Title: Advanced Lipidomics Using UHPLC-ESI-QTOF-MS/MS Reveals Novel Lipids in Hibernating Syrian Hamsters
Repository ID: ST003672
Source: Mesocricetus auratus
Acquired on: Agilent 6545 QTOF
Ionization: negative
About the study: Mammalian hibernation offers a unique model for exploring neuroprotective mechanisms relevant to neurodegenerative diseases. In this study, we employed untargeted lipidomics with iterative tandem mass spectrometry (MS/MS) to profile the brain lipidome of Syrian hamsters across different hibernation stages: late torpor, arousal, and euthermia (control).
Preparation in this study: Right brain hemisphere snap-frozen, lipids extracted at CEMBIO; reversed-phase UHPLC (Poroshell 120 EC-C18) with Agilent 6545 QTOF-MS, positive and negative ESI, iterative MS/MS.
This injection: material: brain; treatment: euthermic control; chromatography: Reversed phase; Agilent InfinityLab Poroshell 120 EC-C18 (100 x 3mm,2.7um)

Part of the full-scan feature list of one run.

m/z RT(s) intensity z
824.694 738 1.3e3 -
1521.973 738 1.0e3 1
810.584 738 8.6e2 -
752.676 739 4.6e3 1
728.629 739 1.6e3 -
755.651 739 1.5e3 1
565.439 739 8.7e2 -
1543.960 739 8.5e2 -
696.604 739 4.1e3 -
774.622 739 3.0e3 -
652.608 739 1.8e3 -
734.665 739 1.4e3 1
660.629 739 1.2e3 -
688.604 739 9.7e2 -
611.276 739 8.1e2 -
729.635 740 5.3e3 1
724.638 740 4.2e3 1
702.615 740 3.3e3 1
780.634 740 3.2e3 1
666.638 740 2.6e3 1
700.601 740 2.0e3 1
1032.798 740 1.7e3 1
768.671 740 8.3e2 -
670.590 740 6.0e3 1
748.606 740 3.9e3 1
664.623 740 3.1e3 1
727.619 740 2.4e3 -
1471.961 740 2.3e3 1
779.634 740 2.3e3 -
732.627 740 1.7e3 -
634.613 740 1.6e3 -
880.720 740 9.0e2 -
118.040 740 7.4e2 -
878.685 741 2.3e3 1
902.728 741 2.1e3 1
1493.944 741 1.4e3 1
759.643 741 1.4e3 -
905.703 741 1.2e3 -
984.730 741 8.6e2 -
794.597 741 8.3e2 -
445.255 741 7.9e2 -
948.627 741 3.6e3 1
1008.798 741 2.3e3 1
914.729 741 2.0e3 1
1030.630 741 1.6e3 1
982.783 741 1.6e3 1
871.688 741 1.3e3 -
866.624 742 6.4e3 1
892.639 742 3.7e3 1
890.687 742 3.5e3 -
875.719 742 3.3e3 1
1497.977 742 2.1e3 1
974.642 742 2.0e3 1
892.682 742 1.9e3 1
917.704 742 1.8e3 1
845.672 742 1.8e3 1
1519.960 742 1.4e3 1
1040.801 742 1.2e3 1
1421.948 742 1.0e3 1
814.634 742 9.4e2 -
840.608 742 8.2e2 -
1056.643 742 8.2e2 -
733.629 742 7.5e2 -
582.381 742 7.4e2 -
752.607 742 7.2e2 -
758.606 742 2.6e3 1
621.581 742 1.5e3 1
165.040 742 1.2e3 -
957.723 742 1.2e3 1
607.556 742 1.1e3 -
822.636 742 8.2e2 -
212.063 742 7.5e2 -
1547.992 742 7.3e2 -
1016.804 743 3.1e3 1
1042.819 743 1.4e3 1
1039.787 743 8.5e2 -
1447.962 743 2.0e3 1
1469.943 743 1.3e3 1
563.541 743 7.7e2 -
237.080 743 7.3e2 -
641.527 744 2.5e3 1
667.543 744 6.2e3 1
309.279 744 2.3e3 -
638.589 744 9.2e2 -
239.127 744 8.1e2 -
886.733 745 2.1e3 1
482.298 745 1.9e3 -
659.537 745 3.6e3 1
772.656 745 9.3e2 -
288.994 745 7.9e2 -
718.589 746 5.2e3 -
685.554 746 5.2e3 1
1523.990 746 1.5e3 1
325.149 746 1.1e3 -
796.702 746 1.0e3 1
242.965 746 8.5e2 -
799.675 746 7.5e2 -
829.583 746 4.5e3 -
722.664 746 2.3e3 1
898.735 746 1.6e3 1
1545.974 746 9.1e2 1
1056.802 747 8.3e2 -
769.670 747 7.8e2 -
699.626 747 1.6e3 -
742.649 747 9.5e2 -
139.005 747 8.1e2 -
446.967 747 8.1e2 -
672.605 747 7.8e2 -
692.655 748 3.1e3 1
1018.820 748 2.8e3 1
737.637 748 2.5e3 -
766.691 748 1.5e3 1
738.654 748 1.1e3 1
1080.820 748 1.1e3 1
1496.963 748 1.0e3 -
704.576 748 7.2e2 -
715.617 748 9.6e2 -
990.790 748 9.0e2 -
1054.804 748 7.9e2 1
594.553 748 7.8e2 -
740.676 749 5.4e3 1
885.703 749 3.7e3 1
648.629 749 2.6e3 1
743.650 749 2.0e3 1
773.661 749 1.8e3 1
1473.976 749 1.6e3 1
770.685 749 1.5e3 1
861.662 749 1.2e3 -
888.682 749 9.5e2 -
892.699 749 9.3e2 -
762.622 749 6.0e3 1
856.723 749 3.0e3 1
1499.993 749 2.6e3 1
746.641 749 2.2e3 1
824.657 749 1.4e3 1
716.629 749 1.3e3 -
678.639 749 8.3e2 -
741.636 749 8.1e2 -
859.687 750 4.9e3 1
798.637 750 2.0e3 1
862.663 750 1.8e3 1
1521.975 750 1.6e3 1
835.642 750 1.3e3 1
877.670 750 9.8e2 1
828.649 750 1.4e3 -
752.569 751 1.7e3 -
910.653 751 7.9e2 -
127.054 751 7.8e2 -
720.593 751 8.2e2 -
1449.978 752 2.8e3 1
389.275 752 2.2e3 -
743.619 752 1.5e3 1
483.306 752 1.2e3 -
635.597 752 1.1e3 1
101.001 752 9.1e2 -
1471.960 752 1.9e3 1
753.566 752 1.9e3 -
679.587 752 1.2e3 -
1104.820 752 1.1e3 1
927.713 752 9.2e2 -
455.277 753 3.4e3 -
705.602 753 1.7e3 1
194.081 753 7.9e2 -
1475.993 753 2.5e3 1
1497.975 753 1.6e3 1
900.749 753 8.7e2 -
305.056 753 7.9e2 -
901.698 754 1.1e3 -
583.545 754 1.1e3 -
1421.942 754 8.1e2 -
723.613 755 2.5e3 1
1399.962 755 1.0e3 1
749.630 755 9.2e2 1
169.086 755 8.0e2 -
1044.834 755 7.4e2 -
751.567 755 2.8e3 -
1425.978 755 1.7e3 1
1447.959 755 1.1e3 1
697.600 755 8.1e2 -
930.714 756 1.6e3 1
313.237 756 7.3e2 -
780.707 756 2.7e3 1
471.280 756 1.2e3 -
764.637 756 1.0e3 1
494.340 756 7.8e2 -
713.641 757 2.5e3 1
1024.041 757 2.5e3 -
807.670 757 2.5e3 1
686.620 757 1.6e3 -
1451.992 757 1.5e3 1
1006.827 757 1.2e3 1
783.684 757 1.0e3 -
756.661 757 9.7e2 -
787.676 757 8.7e2 -
412.277 757 7.5e2 -
389.290 757 1.3e3 -
760.657 757 1.1e3 1
607.565 757 1.1e3 -
338.238 757 1.1e3 -
692.655 757 1.0e3 -
784.696 757 9.6e2 -
1474.978 757 8.0e2 -
680.655 758 2.7e3 1
456.280 758 1.5e3 -
728.632 758 9.9e2 -
755.651 758 9.4e2 -
389.029 758 7.3e2 -
722.665 758 3.4e3 1
757.666 758 2.6e3 1
812.653 758 1.9e3 1
730.645 758 1.8e3 1
1502.009 758 1.3e3 1
725.641 758 1.2e3 -
753.679 758 1.1e3 -
1523.991 758 1.0e3 1
1056.821 758 9.6e2 1
503.206 759 8.6e2 -
528.967 759 8.6e2 -
698.618 759 7.7e2 -
221.153 759 9.0e2 -
317.019 760 8.9e2 -
255.196 760 8.8e2 -
582.369 760 8.8e2 -
398.334 760 7.2e2 -
1020.835 760 4.5e3 1
605.021 760 1.2e3 -
1046.851 760 1.2e3 1
994.820 761 5.9e3 1
443.257 761 1.3e3 -
695.574 761 1.8e3 1
649.612 761 1.0e3 -
309.278 761 9.6e2 -
669.558 762 2.9e3 1
821.686 762 1.9e3 1
470.277 763 3.0e3 -
745.635 763 1.4e3 -
157.086 763 8.0e2 -
1478.009 763 2.2e3 1
713.585 763 1.9e3 1
1499.991 763 1.4e3 1
763.645 764 3.0e3 1
711.614 764 4.4e3 1
687.569 765 9.5e2 -
353.200 765 9.3e2 -
1449.976 765 1.9e3 1
457.275 765 1.7e3 -
1427.993 766 2.9e3 1
720.685 766 1.1e3 -
1531.979 766 9.1e2 1
724.681 766 4.1e3 1
774.673 766 1.7e3 -
185.154 766 1.4e3 -
801.692 766 1.3e3 1
798.717 766 1.2e3 1
771.683 767 1.6e3 1
794.723 767 1.0e3 1
1132.852 767 8.1e2 -
513.291 767 7.8e2 -
768.707 767 4.4e3 1
694.670 767 3.7e3 1
1454.009 767 2.5e3 1
739.700 767 2.1e3 -
744.661 767 1.1e3 -
708.684 767 8.5e2 -
736.681 768 3.2e3 1
983.017 768 3.0e3 -
1475.990 768 1.8e3 1
145.049 768 7.8e2 -
890.702 768 5.4e3 1
739.655 768 9.3e2 -
810.582 768 8.4e2 -
449.327 769 5.5e3 -
306.995 769 7.6e2 -
422.996 770 8.7e2 -
849.718 770 8.9e2 -
707.618 771 9.4e2 -
733.635 771 9.0e2 -
446.965 771 8.6e2 -
1060.874 772 1.5e3 1
447.269 773 1.9e3 -
1108.854 773 8.2e2 1
1034.859 773 1.8e3 1
1084.855 773 1.3e3 1
872.636 773 8.8e2 -
940.954 773 7.6e2 -
288.994 774 7.7e2 -
591.016 774 7.4e2 -
1048.867 774 1.5e3 1
725.631 774 9.4e2 -
808.738 775 1.8e3 1
751.644 775 1.2e3 -
1022.852 775 1.5e3 1
835.702 775 1.5e3 1
714.652 776 7.3e2 -
785.698 777 2.7e3 1
741.673 777 1.4e3 1
481.025 777 1.2e3 -
790.948 777 7.5e2 -
758.677 777 1.7e3 1
722.700 777 1.3e3 1
812.728 777 7.6e2 -
708.685 778 9.8e2 -
750.697 778 1.1e3 1
482.297 779 1.5e3 -
1456.025 779 3.1e3 1
1478.007 779 2.2e3 1
513.021 779 8.3e2 -
552.029 779 7.9e2 -
199.006 779 7.2e2 -
876.812 780 1.3e3 1
721.634 780 2.6e3 1
747.649 780 1.8e3 1
719.589 781 2.1e3 -
419.238 781 1.8e3 -
157.122 782 1.6e3 -
101.060 782 9.0e2 -
790.629 783 7.4e2 -
446.963 784 7.7e2 -
765.660 784 1.7e3 -
739.646 785 1.7e3 1
687.023 785 1.0e3 -
521.529 786 4.3e3 1
729.674 786 9.8e2 -
766.664 786 9.7e2 -
864.800 786 9.7e2 1
381.232 786 8.3e2 -
822.754 786 7.6e2 -
802.703 787 7.4e2 -
752.712 787 4.0e3 1
772.694 787 1.1e3 -
799.714 787 1.1e3 1
755.688 787 9.4e2 1
567.000 787 7.9e2 -
736.715 787 7.3e2 -
796.738 788 3.9e3 1
1036.875 788 1.3e3 1
298.246 789 8.3e2 -
764.712 789 1.9e3 1
366.269 789 1.0e3 -
1125.887 789 9.5e2 1
776.962 789 8.2e2 -
194.081 789 8.1e2 -
775.972 789 7.7e2 -
1088.905 790 3.3e3 1
259.998 792 7.8e2 -
1062.891 793 3.4e3 1
877.797 793 1.7e3 1
1098.868 793 7.8e2 1
1122.913 793 7.8e2 1
582.369 794 8.1e2 -
421.202 794 1.4e3 -
470.301 794 1.1e3 -
861.675 795 2.6e3 1
753.662 796 8.1e2 -
652.971 797 7.9e2 -
345.014 798 3.1e3 -
353.203 798 1.5e3 -
766.728 798 5.8e3 1
813.729 798 1.4e3 1
299.004 798 7.2e2 -
862.786 799 1.6e3 1
750.732 799 9.1e2 -
810.754 799 5.9e3 1
535.545 799 3.1e3 1
769.703 799 1.3e3 -
785.666 800 2.4e3 1
786.708 800 1.3e3 1
778.728 800 8.3e2 -
1106.918 800 1.0e3 1
1064.907 801 2.3e3 1
888.801 801 1.1e3 1
482.318 801 1.5e3 -
1038.892 801 1.1e3 1
552.028 801 7.8e2 -
904.843 802 2.3e3 1
269.211 802 2.1e3 -
1076.907 803 7.2e2 -
892.832 807 1.4e3 1
864.800 807 7.6e2 -
591.020 807 1.0e3 -
403.263 808 1.8e3 -
127.075 808 7.8e2 -
983.017 808 2.9e3 -
731.006 809 8.1e2 -
767.677 809 8.7e2 1
783.721 810 1.0e3 -
780.744 810 3.0e3 1
842.960 810 7.8e2 -
801.015 810 7.3e2 -
263.011 811 1.0e3 -
790.946 811 7.4e2 -
792.744 812 1.7e3 1
824.770 812 1.9e3 1
313.237 813 7.8e2 -
1090.923 813 1.7e3 1
888.801 813 1.1e3 1
549.560 814 2.1e3 1
399.023 814 1.2e3 -
773.002 814 1.1e3 -
101.060 814 8.9e2 -
